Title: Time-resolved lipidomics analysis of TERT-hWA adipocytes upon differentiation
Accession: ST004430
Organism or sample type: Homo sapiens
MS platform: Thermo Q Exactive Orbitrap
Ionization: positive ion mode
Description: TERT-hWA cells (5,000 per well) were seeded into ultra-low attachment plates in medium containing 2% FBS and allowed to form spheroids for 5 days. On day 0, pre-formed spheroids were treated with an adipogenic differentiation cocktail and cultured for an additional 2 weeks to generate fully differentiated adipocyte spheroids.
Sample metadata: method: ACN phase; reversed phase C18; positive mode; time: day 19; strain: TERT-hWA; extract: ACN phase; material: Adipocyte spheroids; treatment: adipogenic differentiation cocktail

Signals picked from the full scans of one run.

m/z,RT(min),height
290.1962,32.39,5.7e4
257.1746,32.39,5.6e4
387.1361,32.39,5.5e4
545.8941,32.39,5.3e4
384.2082,32.44,1.5e5
567.3221,32.44,1.4e5
309.1314,32.44,1.1e5
385.1544,32.44,9.6e4
293.1364,32.44,8.9e4
738.8259,32.44,7.7e4
470.8126,32.44,6.8e4
588.5530,32.44,6.2e4
326.2545,32.44,5.4e4
400.8848,32.44,4.7e4
323.1470,32.48,1.2e5
383.1689,32.48,8.8e4
388.2548,32.48,8.2e4
670.8383,32.48,8.1e4
262.0507,32.53,1.5e5
456.2303,32.53,5.9e4
680.8670,32.57,1.8e5
651.8676,32.57,1.7e5
626.8454,32.57,1.6e5
261.1103,32.57,1.5e5
719.8550,32.57,1.5e5
787.8412,32.57,1.5e5
277.9105,32.57,1.4e5
762.8210,32.57,1.4e5
694.8331,32.57,1.4e5
311.2563,32.57,1.3e5
457.2779,32.57,1.3e5
313.2357,32.57,1.2e5
355.2817,32.57,1.1e5
830.8080,32.57,1.1e5
748.8546,32.57,1.1e5
816.8426,32.57,1.1e5
399.3087,32.57,1.1e5
259.1527,32.57,9.5e4
855.8278,32.57,8.3e4
289.1776,32.57,5.4e4
969.8000,32.62,1.6e5
629.8632,32.62,1.6e5
257.1365,32.62,1.5e5
1003.7929,32.62,1.4e5
1037.7844,32.62,1.4e5
284.3314,32.62,1.4e5
1032.7723,32.62,1.3e5
413.8854,32.62,1.3e5
813.3376,32.62,1.1e5
334.2226,32.62,1.1e5
488.9565,32.62,1.0e5
345.8979,32.62,1.0e5
443.3350,32.62,9.8e4
315.1786,32.62,9.7e4
898.7975,32.62,9.5e4
261.1312,32.62,9.5e4
1100.7589,32.62,9.2e4
283.9733,32.62,9.1e4
556.9442,32.62,8.9e4
793.8462,32.62,8.4e4
884.8304,32.62,8.1e4
481.8733,32.62,8.0e4
827.8401,32.62,7.2e4
429.3196,32.62,7.0e4
861.8372,32.62,5.1e4
778.8389,32.66,1.8e5
739.8357,32.66,1.8e5
948.8077,32.66,1.8e5
846.8267,32.66,1.8e5
943.7972,32.66,1.7e5
807.8223,32.66,1.6e5
773.8290,32.66,1.5e5
875.8103,32.66,1.5e5
922.8011,32.66,1.5e5
1016.7957,32.66,1.4e5
264.9285,32.66,1.1e5
358.2508,32.66,1.1e5
990.7894,32.66,1.1e5
270.9780,32.66,1.1e5
359.2052,32.66,9.0e4
1050.7909,32.66,8.0e4
604.8670,32.66,7.3e4
468.8913,32.66,7.1e4
399.1784,32.66,6.3e4
983.3051,32.66,6.2e4
258.1319,32.66,5.9e4
844.7946,32.70,1.7e5
776.8077,32.70,1.7e5
912.7824,32.70,1.7e5
909.8033,32.70,1.5e5
276.1921,32.70,1.4e5
841.8165,32.70,1.4e5
705.8423,32.70,1.3e5
982.8027,32.70,1.1e5
671.8487,32.70,9.5e4
1011.7846,32.70,7.5e4
1079.7731,32.70,6.8e4
1048.7568,32.70,6.7e4
917.7916,32.75,5.5e4
870.7935,32.80,2.0e4
